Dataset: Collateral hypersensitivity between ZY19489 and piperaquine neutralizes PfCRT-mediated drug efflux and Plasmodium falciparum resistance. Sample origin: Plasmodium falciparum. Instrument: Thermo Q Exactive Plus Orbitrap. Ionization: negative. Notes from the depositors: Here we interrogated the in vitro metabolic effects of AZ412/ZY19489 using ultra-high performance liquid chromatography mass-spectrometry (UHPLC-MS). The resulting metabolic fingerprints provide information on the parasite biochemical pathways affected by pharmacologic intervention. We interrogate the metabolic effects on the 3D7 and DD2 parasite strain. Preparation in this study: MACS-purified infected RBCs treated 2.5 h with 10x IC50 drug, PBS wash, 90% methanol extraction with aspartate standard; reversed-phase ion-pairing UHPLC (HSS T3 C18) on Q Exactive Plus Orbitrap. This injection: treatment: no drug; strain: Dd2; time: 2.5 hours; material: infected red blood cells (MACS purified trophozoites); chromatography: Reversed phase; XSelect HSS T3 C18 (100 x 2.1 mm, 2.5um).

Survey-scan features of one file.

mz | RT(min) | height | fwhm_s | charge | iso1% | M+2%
440.258 | 20.87 | 2.2e5 | 6 | - | - | -
372.232 | 20.87 | 1.2e5 | 6 | - | - | -
388.227 | 20.87 | 1.0e5 | 6 | - | - | -
357.277 | 20.88 | 4.9e5 | 9 | 1 | 20 | -
450.287 | 20.88 | 3.0e5 | 8 | 1 | 28 | -
383.293 | 20.88 | 2.8e5 | 29 | - | - | -
361.264 | 20.88 | 2.0e5 | 5 | - | - | -
269.249 | 20.88 | 2.0e5 | 14 | - | - | -
489.334 | 20.88 | 1.2e5 | 70 | - | - | -
362.248 | 20.88 | 1.2e5 | 5 | - | - | -
426.243 | 20.88 | 1.1e5 | 8 | - | - | -
455.269 | 20.88 | 1.1e5 | 13 | - | - | -
325.287 | 20.88 | 9.6e4 | 5 | - | - | -
414.315 | 20.88 | 8.0e4 | 7 | - | - | -
337.258 | 20.88 | 7.8e4 | 6 | - | - | -
521.360 | 20.88 | 7.3e4 | 79 | - | - | -
363.261 | 20.88 | 7.0e4 | 3 | - | - | -
381.350 | 20.88 | 6.8e4 | 5 | - | - | -
470.397 | 20.88 | 6.7e4 | 22 | - | - | -
441.371 | 20.89 | 3.2e5 | 8 | 1 | 26 | -
469.438 | 20.89 | 9.8e4 | 12 | - | - | -
473.360 | 20.89 | 8.8e4 | 13 | - | - | -
346.203 | 20.89 | 7.4e4 | 7 | - | - | -
430.282 | 20.90 | 3.7e5 | 5 | 1 | 23 | 13
279.164 | 20.91 | 4.5e5 | 5 | 1 | 14 | -
262.182 | 20.92 | 1.5e5 | 6 | - | - | -
357.240 | 20.93 | 3.4e5 | 5 | 1 | 17 | -
279.233 | 20.93 | 2.3e5 | 9 | 1 | 24 | -
414.287 | 20.93 | 1.6e5 | 23 | - | - | -
431.305 | 20.93 | 1.3e5 | 8 | - | - | -
451.428 | 20.93 | 1.2e5 | 26 | - | - | -
361.272 | 20.93 | 1.1e5 | 9 | - | - | -
372.255 | 20.93 | 9.9e4 | 5 | - | - | -
497.397 | 20.93 | 8.4e4 | 17 | - | - | -
419.293 | 20.95 | 4.9e5 | 13 | 1 | 27 | -
379.261 | 20.95 | 2.5e5 | 6 | 1 | 22 | -
547.359 | 20.95 | 2.3e5 | 5 | - | - | -
439.283 | 20.95 | 2.1e5 | 6 | - | - | -
411.360 | 20.95 | 1.9e5 | 7 | 1 | 25 | -
546.363 | 20.95 | 1.0e5 | 5 | - | - | -
395.264 | 20.95 | 8.2e4 | 5 | - | - | -
447.337 | 20.95 | 8.1e4 | 10 | - | - | -
410.365 | 20.95 | 7.9e4 | 10 | - | - | -
279.197 | 20.95 | 7.8e4 | 5 | - | - | -
475.393 | 20.95 | 7.3e4 | 10 | - | - | -
397.308 | 20.96 | 5.8e5 | 12 | 1 | 23 | -
337.287 | 20.96 | 4.4e5 | 6 | 1 | 20 | -
481.329 | 20.96 | 3.6e5 | 14 | 1 | 27 | -
314.271 | 20.96 | 2.3e5 | 12 | 1 | 19 | -
459.301 | 20.96 | 1.5e5 | 15 | - | - | -
373.264 | 20.96 | 1.4e5 | 7 | - | - | -
582.523 | 20.96 | 1.2e5 | 38 | - | - | -
376.250 | 20.97 | 2.5e5 | 10 | 1 | 25 | -
421.381 | 20.97 | 2.1e5 | 16 | 1 | 28 | -
389.246 | 20.97 | 1.8e5 | 5 | - | - | -
466.366 | 20.97 | 1.7e5 | 6 | - | - | -
503.350 | 20.97 | 9.1e4 | 41 | - | - | -
630.524 | 20.97 | 9.1e4 | 18 | - | - | -
569.232 | 20.97 | 8.8e4 | 4 | - | - | -
364.233 | 20.97 | 7.8e4 | 4 | - | - | -
458.269 | 20.97 | 7.2e4 | 7 | - | - | -
428.350 | 20.97 | 6.9e4 | 6 | - | - | -
258.208 | 20.98 | 4.0e5 | 5 | 1 | 15 | -
309.219 | 20.98 | 3.0e5 | 5 | 1 | 19 | -
341.318 | 20.98 | 1.2e5 | 13 | - | - | -
430.330 | 20.98 | 8.9e4 | 11 | - | - | -
496.293 | 20.98 | 7.0e4 | 7 | - | - | -
293.188 | 20.99 | 3.3e5 | 5 | 1 | 18 | -
471.300 | 20.99 | 2.3e5 | 5 | 1 | 28 | 27
435.324 | 20.99 | 1.5e5 | 14 | - | - | -
350.282 | 20.99 | 7.6e4 | 5 | - | - | -
439.319 | 21.00 | 4.4e5 | 12 | 1 | 25 | -
451.355 | 21.00 | 1.7e5 | 9 | 1 | 26 | -
554.491 | 21.00 | 8.4e4 | 9 | - | - | -
416.322 | 21.00 | 7.9e4 | 6 | - | - | -
258.150 | 21.00 | 7.6e4 | 5 | - | - | -
483.345 | 21.01 | 4.4e5 | 9 | - | - | -
353.201 | 21.01 | 3.6e5 | 5 | 1 | 18 | -
401.339 | 21.01 | 3.5e5 | 12 | 1 | 24 | -
485.280 | 21.01 | 2.7e5 | 5 | 1 | 32 | 27
433.357 | 21.01 | 2.2e5 | 6 | 1 | 25 | 27
374.235 | 21.01 | 1.9e5 | 6 | 1 | 21 | -
380.282 | 21.01 | 1.8e5 | 9 | - | - | -
410.292 | 21.01 | 1.1e5 | 16 | - | - | -
512.298 | 21.01 | 8.9e4 | 5 | - | - | -
439.391 | 21.01 | 8.1e4 | 5 | - | - | -
397.381 | 21.01 | 8.0e4 | 5 | - | - | -
290.224 | 21.01 | 7.5e4 | 4 | - | - | -
381.338 | 21.01 | 7.4e4 | 8 | - | - | -
263.166 | 21.01 | 6.8e4 | 5 | - | - | -
334.240 | 21.02 | 6.4e5 | 5 | 1 | 22 | -
464.303 | 21.02 | 5.4e5 | 11 | 1 | 27 | -
440.258 | 21.02 | 4.0e5 | 5 | 1 | 28 | 31
334.287 | 21.02 | 1.8e5 | 8 | - | - | -
479.350 | 21.02 | 9.3e4 | 81 | - | - | -
467.277 | 21.02 | 8.9e4 | 5 | - | - | -
470.361 | 21.02 | 8.3e4 | 13 | - | - | -
377.326 | 21.02 | 7.6e4 | 10 | - | - | -
283.228 | 21.02 | 9.8e4 | 7 | - | - | -
404.300 | 21.02 | 9.1e4 | 10 | - | - | -
413.376 | 21.03 | 3.7e5 | 11 | 1 | 29 | -
269.213 | 21.03 | 2.5e5 | 5 | - | - | -
390.249 | 21.04 | 6.2e5 | 5 | 1 | 16 | 108
354.266 | 21.04 | 5.4e5 | 11 | 1 | 20 | -
526.460 | 21.04 | 3.9e5 | 11 | 1 | 34 | -
389.252 | 21.04 | 3.3e5 | 5 | - | - | -
455.350 | 21.04 | 3.1e5 | 22 | 1 | 30 | -
424.392 | 21.04 | 3.0e5 | 9 | 1 | 27 | -
452.303 | 21.04 | 2.4e5 | 5 | 1 | 24 | -
428.258 | 21.04 | 1.9e5 | 6 | - | - | -
473.397 | 21.04 | 1.7e5 | 18 | - | - | -
395.365 | 21.04 | 1.1e5 | 11 | - | - | -
542.455 | 21.04 | 1.1e5 | 53 | - | - | -
382.297 | 21.04 | 1.0e5 | 7 | - | - | -
579.475 | 21.04 | 9.1e4 | 25 | - | - | -
403.275 | 21.04 | 7.4e4 | 14 | - | - | -
359.256 | 21.05 | 6.3e5 | 5 | 1 | 16 | -
360.219 | 21.05 | 3.7e5 | 9 | 1 | 22 | -
403.297 | 21.05 | 3.1e5 | 11 | - | - | -
452.387 | 21.05 | 2.5e5 | 10 | 1 | 28 | -
319.229 | 21.05 | 1.7e5 | 7 | - | - | -
469.329 | 21.05 | 1.5e5 | 98 | - | - | -
366.227 | 21.05 | 1.0e5 | 4 | - | - | -
279.197 | 21.05 | 1.0e5 | 5 | - | - | -
408.240 | 21.05 | 9.8e4 | 5 | - | - | -
390.339 | 21.07 | 1.7e5 | 6 | 1 | 24 | -
310.239 | 21.07 | 7.5e4 | 11 | - | - | -
445.309 | 21.08 | 2.2e5 | 7 | - | - | -
510.428 | 21.08 | 1.1e5 | 7 | - | - | -
272.166 | 21.08 | 9.0e4 | 4 | - | - | -
269.224 | 21.09 | 1.4e5 | 5 | - | - | -
788.547 | 21.10 | 6.1e5 | 95 | 1 | 48 | -
475.263 | 21.10 | 4.6e5 | 4 | 1 | 26 | -
407.329 | 21.10 | 2.8e5 | 10 | 1 | 22 | -
428.314 | 21.10 | 2.2e5 | 6 | 1 | 22 | -
402.266 | 21.10 | 1.8e5 | 7 | 1 | 26 | -
554.528 | 21.10 | 1.7e5 | 6 | 1 | 31 | -
474.264 | 21.10 | 1.5e5 | 6 | - | - | -
409.345 | 21.10 | 1.4e5 | 8 | - | - | -
658.592 | 21.10 | 1.0e5 | 7 | - | - | -
761.583 | 21.10 | 8.9e4 | 70 | - | - | -
360.255 | 21.10 | 8.4e4 | 6 | - | - | -
413.275 | 21.10 | 7.2e4 | 5 | - | - | -
834.531 | 21.11 | 3.6e5 | 66 | - | - | -
455.423 | 21.11 | 2.8e5 | 9 | - | - | -
454.355 | 21.11 | 1.9e5 | 9 | 1 | 24 | -
397.228 | 21.11 | 1.9e5 | 5 | - | - | -
313.239 | 21.11 | 1.2e5 | 6 | - | - | -
441.290 | 21.11 | 8.4e4 | 10 | - | - | -
325.250 | 21.11 | 7.5e4 | 5 | - | - | -
482.361 | 21.13 | 2.4e5 | 8 | 1 | 27 | -
411.324 | 21.13 | 1.7e5 | 14 | - | - | -
263.213 | 21.13 | 1.4e5 | 5 | - | - | -
359.235 | 21.13 | 8.7e4 | 6 | - | - | -
250.145 | 21.14 | 5.6e5 | 5 | 1 | 15 | -
357.277 | 21.14 | 3.0e5 | 6 | 1 | 19 | -
342.266 | 21.14 | 2.0e5 | 9 | 1 | 19 | -
477.317 | 21.14 | 1.4e5 | 5 | - | - | -
421.228 | 21.14 | 1.4e5 | 5 | - | - | -
410.365 | 21.14 | 1.1e5 | 6 | - | - | -
456.426 | 21.14 | 7.7e4 | 8 | - | - | -
422.340 | 21.14 | 7.0e4 | 24 | - | - | -
413.340 | 21.15 | 3.9e5 | 6 | 1 | 25 | -
275.166 | 21.15 | 2.2e5 | 5 | 1 | 20 | -
458.317 | 21.15 | 1.1e5 | 10 | - | - | -
394.334 | 21.15 | 9.7e4 | 11 | - | - | -
476.321 | 21.15 | 8.2e4 | 6 | - | - | -
330.208 | 21.15 | 7.2e4 | 8 | - | - | -
467.350 | 21.16 | 6.2e5 | 15 | 1 | 26 | -
373.272 | 21.16 | 1.3e5 | 8 | - | - | -
347.235 | 21.16 | 1.1e5 | 6 | - | - | -
610.591 | 21.16 | 8.7e4 | 16 | - | - | -
443.306 | 21.17 | 1.7e5 | 11 | 1 | 39 | -
271.228 | 21.17 | 1.6e5 | 5 | - | - | -
333.208 | 21.17 | 1.5e5 | 8 | - | - | -
362.271 | 21.17 | 1.3e5 | 8 | - | - | -
528.475 | 21.17 | 1.1e5 | 12 | - | - | -
441.254 | 21.17 | 9.6e4 | 5 | - | - | -
738.510 | 21.18 | 5.3e5 | 86 | 1 | 44 | -
376.323 | 21.18 | 4.5e5 | 7 | 1 | 28 | -
715.513 | 21.18 | 3.3e5 | 86 | - | - | -
835.535 | 21.18 | 2.6e5 | 66 | 1 | 34 | -
305.213 | 21.18 | 2.2e5 | 10 | 1 | 21 | -
455.270 | 21.18 | 1.2e5 | 6 | - | - | -
308.224 | 21.18 | 1.1e5 | 6 | - | - | -
550.460 | 21.18 | 9.8e4 | 7 | - | - | -
290.213 | 21.18 | 9.7e4 | 6 | - | - | -
295.228 | 21.18 | 9.1e4 | 14 | - | - | -
483.309 | 21.18 | 8.8e4 | 6 | - | - | -
510.417 | 21.18 | 8.6e4 | 8 | - | - | -
375.279 | 21.18 | 7.5e4 | 10 | - | - | -
410.256 | 21.19 | 1.7e5 | 6 | - | - | -
416.293 | 21.19 | 9.0e4 | 6 | - | - | -
444.345 | 21.19 | 6.7e4 | 15 | - | - | -
258.208 | 21.20 | 1.8e5 | 5 | - | - | -
431.342 | 21.21 | 6.2e5 | 6 | 1 | 24 | 32
269.213 | 21.21 | 2.9e5 | 5 | 1 | 18 | -
262.182 | 21.21 | 2.4e5 | 7 | - | - | -
517.366 | 21.21 | 2.0e5 | 6 | 1 | 30 | -
430.282 | 21.21 | 1.3e5 | 6 | - | - | -
